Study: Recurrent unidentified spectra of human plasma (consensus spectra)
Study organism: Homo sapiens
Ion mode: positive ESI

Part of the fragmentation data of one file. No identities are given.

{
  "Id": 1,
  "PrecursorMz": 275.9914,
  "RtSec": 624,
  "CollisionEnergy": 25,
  "ms2": [[120.9955,7],[196.0345,100],[197.0380,4],[235.0088,4],[253.0193,7],[275.9913,5]]
}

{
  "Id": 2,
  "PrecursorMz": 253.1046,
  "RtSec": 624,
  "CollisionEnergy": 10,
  "ms2": [[83.0216,1],[90.9767,1],[125.0209,1],[179.0677,15],[180.0711,1],[188.0229,1],[193.0834,1],[208.0968,1],[211.9840,1],[212.0229,1],[229.0381,3],[229.9949,2],[230.0329,1],[235.2057,1],[247.0487,2],[248.0051,1],[253.1045,100]]
}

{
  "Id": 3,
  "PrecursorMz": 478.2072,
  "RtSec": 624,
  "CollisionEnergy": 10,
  "ms2": [[90.0914,8],[213.0909,100],[214.0943,10],[389.1231,9],[478.2067,51]]
}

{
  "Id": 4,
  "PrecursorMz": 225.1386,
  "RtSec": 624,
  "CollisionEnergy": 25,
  "ms2": [[56.9650,1],[57.0701,1],[69.0700,1],[81.0700,1],[84.9599,2],[86.0966,1],[95.0857,1],[100.1122,2],[102.9704,1],[105.0336,1],[117.9799,2],[121.9663,2],[143.9969,1],[149.0234,1],[162.0074,2],[202.9675,1],[220.9775,1],[225.1386,100]]
}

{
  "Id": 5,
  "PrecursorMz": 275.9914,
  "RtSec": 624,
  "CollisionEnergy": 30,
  "ms2": [[120.9955,7],[196.0345,100],[197.0380,4],[235.0087,4],[253.0193,5]]
}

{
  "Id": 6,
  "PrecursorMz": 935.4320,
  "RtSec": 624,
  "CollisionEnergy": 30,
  "ms2": [[72.0812,48],[86.0968,100],[101.0712,24],[106.0502,37],[187.0715,63],[228.1345,44],[241.0821,26],[256.1291,30],[258.1086,36],[272.1605,26],[300.1555,96],[343.1249,22],[345.1405,60],[355.1613,25],[369.1773,25],[387.1877,23],[438.1982,42],[456.2090,29]]
}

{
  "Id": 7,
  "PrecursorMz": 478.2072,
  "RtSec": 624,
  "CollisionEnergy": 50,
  "ms2": [[153.0698,8],[181.0646,13],[213.0909,100],[214.0942,10]]
}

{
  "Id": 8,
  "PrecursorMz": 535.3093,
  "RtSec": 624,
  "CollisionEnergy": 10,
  "ms2": [[313.1859,1],[443.2477,1],[469.7617,2],[470.2631,1],[526.3021,1],[526.7962,2],[527.2968,1],[535.3089,100]]
}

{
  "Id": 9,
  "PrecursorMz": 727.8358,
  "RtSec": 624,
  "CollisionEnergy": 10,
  "ms2": [[189.0159,3],[191.1027,14],[275.9910,3],[290.1715,2],[391.2189,5],[579.0019,2],[595.3090,1],[623.7820,2],[624.2830,2],[632.7875,3],[633.2896,2],[674.3073,1],[674.8077,1],[683.3121,3],[683.8140,2],[718.8310,2],[719.3300,2],[727.8353,100]]
}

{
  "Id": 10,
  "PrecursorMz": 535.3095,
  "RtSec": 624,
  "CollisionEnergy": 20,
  "ms2": [[86.0942,20],[101.0688,39],[157.1316,42],[185.1267,47],[242.1485,9],[313.1858,58],[426.2700,13],[434.2427,31],[434.7384,19],[443.2480,76],[443.7494,29],[469.7613,24],[470.2607,13],[499.7903,9],[526.7962,33],[527.2973,15],[530.3040,11],[535.3090,100]]
}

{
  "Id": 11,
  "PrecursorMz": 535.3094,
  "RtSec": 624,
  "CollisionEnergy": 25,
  "ms2": [[84.0422,14],[86.0942,49],[101.0688,85],[132.0999,9],[157.1316,100],[185.1267,66],[214.1534,8],[242.1484,21],[313.1859,64],[314.1892,9],[416.2608,8],[434.2427,65],[434.7424,28],[443.2480,37],[443.7496,13],[499.7903,8],[530.3044,15],[535.3093,8]]
}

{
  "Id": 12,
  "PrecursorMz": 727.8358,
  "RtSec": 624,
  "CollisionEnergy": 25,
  "ms2": [[72.0812,62],[74.0604,36],[102.0553,5],[120.0811,26],[129.1026,6],[173.0925,8],[173.1287,10],[191.1029,100],[192.1067,6],[201.1236,26],[231.0991,6],[231.1120,5],[259.0927,8],[275.9914,8],[288.1344,8],[290.1714,8],[302.1715,7],[574.2485,6]]
}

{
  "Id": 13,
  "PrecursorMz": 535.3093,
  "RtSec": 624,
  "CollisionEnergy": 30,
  "ms2": [[84.0421,21],[86.0942,68],[101.0687,83],[132.0998,5],[157.1316,100],[158.1349,6],[185.1266,44],[197.1267,11],[214.1534,10],[225.1217,6],[242.1484,19],[313.1857,30],[377.7003,6],[416.2606,6],[425.7296,7],[434.2426,42],[434.7438,17],[530.3042,12]]
}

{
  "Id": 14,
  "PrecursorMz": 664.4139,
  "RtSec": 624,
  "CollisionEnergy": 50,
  "ms2": [[110.0962,3],[153.1021,12],[154.0862,100],[155.0897,6],[171.1127,35],[172.0967,22],[196.1444,13],[197.1285,13],[214.1549,6],[215.1390,4],[366.2508,3],[367.2338,4]]
}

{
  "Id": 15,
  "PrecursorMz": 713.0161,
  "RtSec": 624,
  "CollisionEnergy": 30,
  "ms2": [[86.0937,2],[110.0686,4],[186.1213,4],[193.0796,1],[196.0322,4],[275.9895,15],[636.3035,2],[636.6371,2],[641.9789,3],[642.3128,4],[684.0056,3],[684.3392,3],[684.6732,2],[707.0126,3],[707.3432,6],[707.6765,6],[708.0134,1],[713.0155,100]]
}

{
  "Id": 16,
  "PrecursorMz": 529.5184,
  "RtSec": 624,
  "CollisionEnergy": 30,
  "ms2": [[60.0426,72],[72.0790,12],[86.0947,47],[88.0376,16],[106.0482,100],[110.0696,42],[157.0593,31],[169.0958,6],[175.0699,25],[186.1224,46],[193.0806,56],[214.1174,9],[225.0970,11],[275.9904,46],[333.1663,14],[351.1768,20],[438.2089,5],[523.6003,6]]
}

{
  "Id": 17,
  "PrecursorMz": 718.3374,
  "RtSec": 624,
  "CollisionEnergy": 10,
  "ms2": [[275.9888,1],[718.3367,100]]
}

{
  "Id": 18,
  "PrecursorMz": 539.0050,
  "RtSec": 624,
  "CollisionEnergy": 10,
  "ms2": [[458.9906,3],[539.0045,100]]
}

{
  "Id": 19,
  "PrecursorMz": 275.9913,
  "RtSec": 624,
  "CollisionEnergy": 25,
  "ms2": [[196.0344,100],[197.0379,5],[275.9913,5]]
}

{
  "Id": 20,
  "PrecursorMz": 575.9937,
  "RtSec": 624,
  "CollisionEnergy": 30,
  "ms2": [[70.0632,28],[86.0945,100],[129.1005,54],[131.1161,46],[225.1218,16],[226.1537,29],[227.1011,13],[242.1486,31],[257.1594,15],[275.9900,11],[370.2439,35],[445.7212,53],[446.2219,19],[532.2944,9],[532.6250,22],[532.9581,19],[558.2945,13],[575.9926,30]]
}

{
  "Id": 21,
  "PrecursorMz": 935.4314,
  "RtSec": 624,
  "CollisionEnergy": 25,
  "ms2": [[86.0969,41],[106.0503,41],[187.0716,28],[228.1345,55],[256.1294,30],[258.1087,46],[275.9915,27],[300.1556,100],[345.1405,84],[355.1615,30],[363.1512,64],[369.1771,26],[387.1877,49],[438.1984,74],[442.1934,32],[456.2088,71],[468.2451,37],[555.2772,77]]
}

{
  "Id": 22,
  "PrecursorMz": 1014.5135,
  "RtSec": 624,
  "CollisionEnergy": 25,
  "ms2": [[80.0149,9],[91.1164,8],[108.0445,41],[110.0713,10],[113.1126,9],[113.9361,9],[196.0343,14],[275.9915,39],[351.1771,14],[436.5057,10],[555.7063,9],[714.8290,9],[762.8106,10],[778.8799,17],[779.3788,16],[887.3895,10],[961.9883,11],[1014.5146,100]]
}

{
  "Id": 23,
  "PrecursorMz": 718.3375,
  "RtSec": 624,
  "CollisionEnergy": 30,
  "ms2": [[110.0687,96],[186.1214,83],[275.9894,44],[333.1652,32],[351.1756,40],[637.2965,35],[692.6589,31],[698.3296,57],[698.6642,48],[698.9981,29],[702.3297,45],[702.6630,59],[702.9959,41],[708.3337,96],[708.6680,100],[709.0015,66],[712.6668,36],[718.3374,55]]
}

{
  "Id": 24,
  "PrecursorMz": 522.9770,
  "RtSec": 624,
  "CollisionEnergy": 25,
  "ms2": [[275.9914,4],[363.0626,11],[443.0194,100],[444.0226,13],[461.0301,5],[522.9759,4]]
}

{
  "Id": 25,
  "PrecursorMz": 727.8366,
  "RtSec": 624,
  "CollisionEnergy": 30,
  "ms2": [[72.0812,97],[74.0604,71],[84.0813,10],[102.0553,12],[120.0811,66],[129.1026,18],[173.0922,16],[173.1288,22],[191.1029,100],[201.1236,31],[231.0987,13],[231.1123,11],[259.0929,10],[275.9916,12],[288.1345,16],[302.1710,9],[503.0648,16],[561.1540,15]]
}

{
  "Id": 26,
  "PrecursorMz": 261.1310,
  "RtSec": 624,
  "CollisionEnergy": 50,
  "ms2": [[55.9335,12],[56.9641,92],[67.0534,13],[84.9591,100],[91.0534,12],[93.0567,38],[93.0691,12],[95.0847,15],[102.9697,21],[106.0643,13],[111.8912,15],[120.9801,12],[121.0165,16],[129.9019,21],[147.9126,23],[165.9232,31],[183.9339,18],[261.1313,37]]
}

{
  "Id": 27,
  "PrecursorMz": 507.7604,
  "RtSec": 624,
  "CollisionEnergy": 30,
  "ms2": [[60.0427,39],[72.0791,16],[86.0948,100],[87.0537,5],[87.0980,6],[88.0377,20],[106.0483,89],[110.0697,34],[169.0958,4],[186.1225,34],[214.1174,7],[219.1331,11],[225.0971,7],[237.1339,4],[305.1576,6],[333.1663,11],[351.1772,16],[438.2096,6]]
}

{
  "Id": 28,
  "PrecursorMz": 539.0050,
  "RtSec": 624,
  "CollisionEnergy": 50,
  "ms2": [[60.0425,9],[70.0633,21],[72.0789,28],[83.0586,6],[86.0947,9],[87.0535,6],[110.0695,100],[111.0729,5],[127.0849,9],[129.0640,4],[131.0799,15],[141.1006,10],[159.0747,5],[169.0957,7],[186.1223,11],[196.0331,6],[219.1230,7],[379.0348,17]]
}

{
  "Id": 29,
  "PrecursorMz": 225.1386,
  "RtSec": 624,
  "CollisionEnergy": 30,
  "ms2": [[55.0545,1],[56.9650,2],[57.0701,1],[67.0544,1],[69.0701,1],[81.0701,1],[83.0858,1],[84.0446,1],[84.9599,3],[86.0966,1],[95.0857,1],[100.1122,2],[102.9704,1],[117.9799,3],[121.9663,2],[149.0235,1],[162.0075,1],[225.1387,100]]
}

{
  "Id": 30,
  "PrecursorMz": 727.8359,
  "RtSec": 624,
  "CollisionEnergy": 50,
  "ms2": [[56.0500,14],[72.0812,71],[74.0605,81],[84.0448,36],[84.0812,70],[102.0554,28],[120.0812,100],[129.1026,58],[173.1288,17],[177.1026,9],[191.1030,18],[196.0348,12],[201.1237,7],[213.0874,7],[230.1500,10],[231.0978,12],[241.0823,7],[244.0931,8]]
}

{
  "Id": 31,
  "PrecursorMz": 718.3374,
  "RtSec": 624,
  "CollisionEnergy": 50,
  "ms2": [[70.0626,8],[72.0783,20],[83.0579,6],[93.0423,4],[110.0688,100],[111.0722,4],[127.0842,7],[141.0999,9],[169.0948,5],[186.1214,9],[195.0855,6],[196.0323,14],[219.1219,8],[248.1119,3],[275.9894,5],[537.2339,4]]
}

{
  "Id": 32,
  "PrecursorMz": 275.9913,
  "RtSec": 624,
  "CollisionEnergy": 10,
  "ms2": [[196.0344,18],[197.0378,1],[252.8729,1],[275.9912,100]]
}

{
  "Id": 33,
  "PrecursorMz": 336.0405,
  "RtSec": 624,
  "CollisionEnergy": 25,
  "ms2": [[153.9862,5],[155.9781,3],[171.9974,3],[190.9970,7],[191.0082,8],[219.0406,3],[231.0266,3],[231.0413,3],[246.0365,6],[246.0530,7],[274.0494,100]]
}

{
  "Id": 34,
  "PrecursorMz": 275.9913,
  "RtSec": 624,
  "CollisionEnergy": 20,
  "ms2": [[196.0344,100],[197.0379,4],[275.9913,22]]
}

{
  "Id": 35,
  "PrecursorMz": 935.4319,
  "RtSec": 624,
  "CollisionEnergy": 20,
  "ms2": [[228.1347,17],[275.9916,33],[300.1558,21],[345.1406,31],[363.1513,71],[387.1877,24],[438.1985,20],[456.2090,39],[462.2196,20],[468.2450,17],[527.2826,15],[531.2416,17],[537.2670,24],[555.2773,100],[573.2880,38],[636.2846,17],[701.3458,22],[830.3884,27]]
}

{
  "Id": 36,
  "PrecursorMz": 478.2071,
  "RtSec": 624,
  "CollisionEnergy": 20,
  "ms2": [[90.0913,3],[213.0909,100],[214.0943,10]]
}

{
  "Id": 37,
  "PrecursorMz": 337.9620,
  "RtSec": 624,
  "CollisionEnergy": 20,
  "ms2": [[258.0049,100],[259.0083,4],[276.0154,20],[297.8750,10],[309.9669,4],[315.8855,23],[319.9758,11],[337.9619,15]]
}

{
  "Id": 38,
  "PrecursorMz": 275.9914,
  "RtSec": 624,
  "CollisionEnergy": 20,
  "ms2": [[120.9955,5],[156.1020,3],[196.0346,100],[197.0381,5],[235.0088,4],[253.0193,8],[275.9913,23]]
}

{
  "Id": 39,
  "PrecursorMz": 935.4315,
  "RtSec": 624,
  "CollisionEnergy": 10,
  "ms2": [[275.9915,5],[363.1508,6],[549.2511,2],[555.2772,5],[573.2869,8],[636.2828,2],[701.3459,5],[830.3880,8],[935.4305,100]]
}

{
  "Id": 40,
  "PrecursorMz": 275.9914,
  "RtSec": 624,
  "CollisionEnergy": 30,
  "ms2": [[196.0344,100],[197.0379,4]]
}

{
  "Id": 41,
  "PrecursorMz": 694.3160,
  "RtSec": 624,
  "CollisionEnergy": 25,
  "ms2": [[100.0868,11],[108.0445,36],[378.1097,30],[407.0985,24],[622.2696,20],[622.6067,11],[622.9385,15],[632.6058,20],[632.9423,16],[678.6430,13],[684.3120,100],[684.6460,85],[684.9792,65],[685.3143,20],[685.6527,15],[688.3128,12],[688.6453,12],[694.3129,30]]
}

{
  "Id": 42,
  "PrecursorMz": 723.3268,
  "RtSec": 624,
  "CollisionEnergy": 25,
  "ms2": [[378.1099,37],[407.0970,21],[651.6153,15],[661.2847,19],[661.6188,17],[692.6548,18],[692.9891,26],[703.6540,17],[707.6528,18],[707.9879,15],[713.3225,79],[713.6567,100],[713.9905,72],[714.3251,28],[717.3224,16],[717.6567,20],[717.9908,19],[723.3262,37]]
}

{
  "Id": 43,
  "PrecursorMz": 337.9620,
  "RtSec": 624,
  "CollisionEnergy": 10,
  "ms2": [[135.0023,1],[258.0049,14],[273.8410,1],[276.0156,3],[296.9012,1],[297.0646,1],[297.8759,8],[314.8551,2],[314.9086,2],[315.8856,21],[319.9754,11],[337.9621,100]]
}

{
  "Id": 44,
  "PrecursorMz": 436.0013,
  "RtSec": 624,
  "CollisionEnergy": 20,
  "ms2": [[71.0858,8],[113.1327,4],[149.0235,24],[167.0340,11],[269.9742,6],[279.1590,5],[287.9850,100],[288.9882,6],[305.9955,93],[306.9989,5],[356.0441,71],[357.0476,8],[391.2847,4],[417.9901,4],[436.0009,55]]
}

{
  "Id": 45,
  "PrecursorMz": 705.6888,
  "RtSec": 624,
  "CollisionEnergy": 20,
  "ms2": [[110.0703,3],[186.1228,11],[193.0809,1],[214.1177,5],[333.1663,3],[351.1767,10],[352.1801,1],[438.2092,2],[509.2462,1],[634.6512,10],[634.9854,9],[635.3193,5],[635.6531,1],[699.6848,2],[700.0152,5],[700.3494,5],[700.6824,2],[705.6884,100]]
}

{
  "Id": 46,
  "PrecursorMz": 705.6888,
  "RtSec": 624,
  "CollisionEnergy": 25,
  "ms2": [[110.0699,17],[186.1224,32],[214.1174,10],[333.1660,12],[351.1766,21],[438.2089,6],[628.6476,7],[628.9820,7],[634.6512,45],[634.9853,44],[635.3192,24],[635.6528,9],[671.3367,6],[699.6851,7],[700.0157,17],[700.3490,13],[700.6833,8],[705.6884,100]]
}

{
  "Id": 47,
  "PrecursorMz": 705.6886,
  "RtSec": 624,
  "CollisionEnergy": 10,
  "ms2": [[705.6883,91],[706.0224,100]]
}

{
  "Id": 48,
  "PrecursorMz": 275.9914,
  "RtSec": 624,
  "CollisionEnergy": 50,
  "ms2": [[55.9340,9],[56.9644,25],[58.9601,35],[84.9594,54],[102.9699,16],[110.0597,8],[111.8690,4],[120.9805,10],[163.8851,8],[176.9381,8],[178.0237,4],[180.8879,22],[181.8958,6],[194.9488,4],[196.0343,100],[198.8985,11],[226.8934,8],[229.9346,5]]
}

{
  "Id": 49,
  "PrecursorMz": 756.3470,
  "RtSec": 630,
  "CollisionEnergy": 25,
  "ms2": [[72.0801,41],[74.0594,12],[102.0543,16],[120.0801,17],[129.1016,16],[145.0965,12],[173.0914,44],[173.1279,9],[183.1122,10],[187.0707,100],[201.0864,48],[201.1227,11],[205.0813,42],[276.1184,24],[284.1599,20],[302.1340,30],[377.1662,26],[509.7270,8]]
}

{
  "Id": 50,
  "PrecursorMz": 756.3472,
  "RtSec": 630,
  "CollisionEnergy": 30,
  "ms2": [[72.0802,57],[74.0594,22],[84.0437,15],[84.0802,9],[102.0543,18],[120.0801,29],[129.1016,21],[145.0965,20],[173.0915,53],[173.1278,16],[183.1121,14],[187.0707,100],[201.0864,40],[201.1228,12],[205.0813,26],[276.1185,11],[284.1599,23],[302.1340,16]]
}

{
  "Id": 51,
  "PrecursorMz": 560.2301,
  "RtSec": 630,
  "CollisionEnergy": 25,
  "ms2": [[76.0383,8],[84.0434,7],[102.0540,16],[187.0705,12],[231.0968,9],[241.0811,7],[259.0917,5],[410.1629,17],[410.6644,7],[529.2157,8],[529.5498,7],[548.2227,11],[548.5567,11],[554.2262,100],[554.5604,85],[554.8948,36],[555.2286,11],[560.2297,24]]
}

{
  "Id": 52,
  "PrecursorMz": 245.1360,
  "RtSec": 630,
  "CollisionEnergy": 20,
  "ms2": [[132.9819,1],[144.9919,1],[162.0072,1],[163.0025,1],[176.9718,2],[194.9824,1],[203.9034,1],[245.1360,100]]
}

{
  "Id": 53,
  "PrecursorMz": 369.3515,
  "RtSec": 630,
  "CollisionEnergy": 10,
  "ms2": [[135.1156,1],[147.1157,1],[161.1315,1],[227.1269,2],[249.0160,1],[287.9843,2],[303.9569,1],[304.9597,3],[305.9534,1],[305.9950,1],[327.9328,12],[327.9756,3],[328.9381,1],[328.9710,1],[329.0111,26],[345.9440,7],[347.0215,3],[369.3513,100]]
}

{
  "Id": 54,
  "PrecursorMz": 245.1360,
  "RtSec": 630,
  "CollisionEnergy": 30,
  "ms2": [[56.9645,1],[70.0647,1],[84.9595,4],[86.0961,1],[102.9700,1],[114.9713,5],[120.9805,1],[132.9819,2],[135.0074,1],[136.9853,1],[162.0073,1],[163.0025,2],[175.9078,1],[176.9718,2],[193.9186,1],[194.9825,1],[228.1229,1],[245.1360,100]]
}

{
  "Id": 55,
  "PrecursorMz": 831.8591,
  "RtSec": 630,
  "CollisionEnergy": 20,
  "ms2": [[129.1011,3],[187.0709,1],[205.0813,1],[230.1494,2],[259.0920,2],[399.1479,5],[519.1598,2],[599.2649,1],[632.2455,2],[650.2564,4],[702.8156,4],[703.3181,3],[794.3414,4],[794.8432,2],[822.8535,12],[823.3541,10],[823.8536,1],[831.8582,100]]
}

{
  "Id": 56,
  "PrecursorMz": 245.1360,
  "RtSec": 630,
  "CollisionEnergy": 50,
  "ms2": [[55.9341,50],[56.9645,58],[67.0539,5],[70.0649,10],[72.9368,7],[84.0805,17],[84.9594,100],[90.9475,14],[91.0539,10],[102.9701,28],[104.9868,8],[105.0695,6],[114.9713,28],[120.9806,16],[131.9740,7],[132.9819,8],[135.0074,10],[149.9845,6]]
}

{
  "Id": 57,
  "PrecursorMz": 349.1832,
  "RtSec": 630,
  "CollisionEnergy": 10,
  "ms2": [[349.1831,100]]
}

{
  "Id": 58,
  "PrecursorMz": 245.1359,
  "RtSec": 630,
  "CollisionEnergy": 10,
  "ms2": [[163.0024,1],[203.9031,1],[204.0287,1],[204.9667,3],[245.1359,100]]
}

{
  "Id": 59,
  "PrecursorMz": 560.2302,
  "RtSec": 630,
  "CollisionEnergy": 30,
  "ms2": [[72.0801,12],[74.0593,26],[76.0386,32],[84.0437,60],[102.0542,100],[129.1015,32],[187.0707,62],[195.0758,18],[213.0864,17],[231.0970,34],[241.0814,20],[410.1631,57],[410.6646,20],[548.2225,14],[548.5567,16],[554.2260,56],[554.5607,52],[554.8946,19]]
}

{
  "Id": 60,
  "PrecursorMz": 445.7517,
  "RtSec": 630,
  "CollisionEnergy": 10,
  "ms2": [[189.0868,2],[217.0820,2],[231.0611,1],[441.2487,3],[441.4997,3],[441.7509,2],[445.7516,100]]
}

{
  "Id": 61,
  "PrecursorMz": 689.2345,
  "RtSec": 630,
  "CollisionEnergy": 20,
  "ms2": [[265.1161,4],[299.0914,4],[429.0968,17],[447.1073,33],[465.1180,18],[505.1968,100],[506.2000,11],[523.2072,100],[524.2101,13],[541.0185,6]]
}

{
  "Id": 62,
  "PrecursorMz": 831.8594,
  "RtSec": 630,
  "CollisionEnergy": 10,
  "ms2": [[650.2572,1],[831.8578,100]]
}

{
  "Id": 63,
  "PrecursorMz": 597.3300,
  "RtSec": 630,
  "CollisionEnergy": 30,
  "ms2": [[70.0654,24],[84.0811,4],[86.0967,8],[110.0716,45],[129.1025,5],[138.0665,4],[157.0973,4],[185.0923,9],[229.1548,100],[230.1584,9],[239.1140,11],[249.0984,7],[267.1089,32],[316.1868,16],[362.1823,6],[380.1928,5],[508.2513,4],[597.3297,8]]
}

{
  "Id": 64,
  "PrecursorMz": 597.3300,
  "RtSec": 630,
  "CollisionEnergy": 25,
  "ms2": [[70.0654,8],[86.0968,3],[110.0716,24],[138.0665,4],[185.0923,4],[229.1548,87],[230.1584,7],[239.1141,5],[249.0985,4],[267.1089,29],[316.1868,17],[362.1821,3],[380.1930,4],[483.2561,5],[531.7826,3],[588.3244,6],[588.8255,4],[597.3296,100]]
}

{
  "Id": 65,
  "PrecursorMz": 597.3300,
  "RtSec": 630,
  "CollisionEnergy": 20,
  "ms2": [[110.0715,3],[138.0664,1],[229.1548,13],[230.1584,1],[249.0981,1],[267.1089,5],[316.1868,3],[380.1931,1],[448.9463,1],[466.9570,1],[483.2556,1],[531.7820,1],[588.3245,2],[588.8263,1],[597.3297,100]]
}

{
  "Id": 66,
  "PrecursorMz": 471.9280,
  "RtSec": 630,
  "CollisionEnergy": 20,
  "ms2": [[86.0967,100],[87.1000,5],[90.0551,19],[129.1025,5],[147.0766,11],[157.1336,36],[185.1285,29],[323.0715,4]]
}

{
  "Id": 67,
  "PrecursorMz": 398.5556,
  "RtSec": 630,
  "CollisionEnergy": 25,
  "ms2": [[70.0653,100],[71.0687,4],[84.0446,5],[84.0810,7],[86.0966,25],[110.0714,10],[129.1024,4],[171.1128,5],[229.1548,9],[232.9798,13],[267.1088,8],[272.0826,6],[295.9600,3],[335.1166,4],[353.1270,7]]
}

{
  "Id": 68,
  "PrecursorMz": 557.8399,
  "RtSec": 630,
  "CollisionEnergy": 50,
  "ms2": [[118.0862,3],[153.1022,10],[154.0862,100],[155.0895,7],[171.1128,28],[172.0968,34],[184.1207,4],[196.1444,11],[197.1285,9],[214.1549,4],[342.2021,4],[366.2496,3],[367.2331,3]]
}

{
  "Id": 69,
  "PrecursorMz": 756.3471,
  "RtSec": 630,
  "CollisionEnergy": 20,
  "ms2": [[72.0810,20],[102.0551,13],[120.0809,13],[129.1024,13],[173.0922,27],[187.0714,100],[201.0871,45],[201.1235,6],[205.0820,59],[258.1086,7],[276.1190,45],[284.1604,8],[302.1346,38],[359.1555,7],[377.1667,68],[378.1696,8],[476.2350,7],[609.7850,6]]
}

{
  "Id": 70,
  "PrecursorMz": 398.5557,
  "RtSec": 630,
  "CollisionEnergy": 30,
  "ms2": [[70.0653,100],[71.0687,4],[84.0447,5],[84.0810,10],[86.0967,26],[110.0714,22],[129.1024,6],[153.1024,5],[169.0556,4],[170.0636,3],[171.1129,7],[229.1547,7],[232.9798,11],[239.1140,4],[267.1089,12],[272.0827,3],[335.1166,3],[353.1272,6]]
}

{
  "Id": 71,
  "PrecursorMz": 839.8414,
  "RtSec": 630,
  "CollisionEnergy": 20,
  "ms2": [[129.1013,1],[265.1158,1],[673.0626,1],[674.0656,1],[710.7987,2],[711.3015,1],[802.3242,2],[802.8254,1],[808.8225,2],[809.3232,1],[817.8277,6],[818.3290,4],[818.8288,1],[830.8357,12],[831.3359,8],[831.8373,3],[839.8406,100]]
}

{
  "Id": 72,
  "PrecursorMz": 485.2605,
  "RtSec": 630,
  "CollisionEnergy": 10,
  "ms2": [[243.1340,100],[244.1376,7],[485.2605,9]]
}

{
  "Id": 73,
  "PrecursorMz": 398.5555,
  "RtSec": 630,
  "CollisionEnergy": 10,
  "ms2": [[70.0653,100],[71.0687,4],[86.0966,44],[132.1020,3],[229.1547,33],[230.1580,3],[232.9798,15],[250.9905,3],[272.0825,9],[335.1167,4],[345.8601,13],[346.1940,4],[348.8533,4],[353.1272,7],[354.8573,7],[355.1915,3],[358.1327,8],[376.1433,8]]
}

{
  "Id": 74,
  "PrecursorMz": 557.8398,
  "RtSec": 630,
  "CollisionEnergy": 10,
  "ms2": [[556.8418,1],[557.3415,1],[557.8395,100]]
}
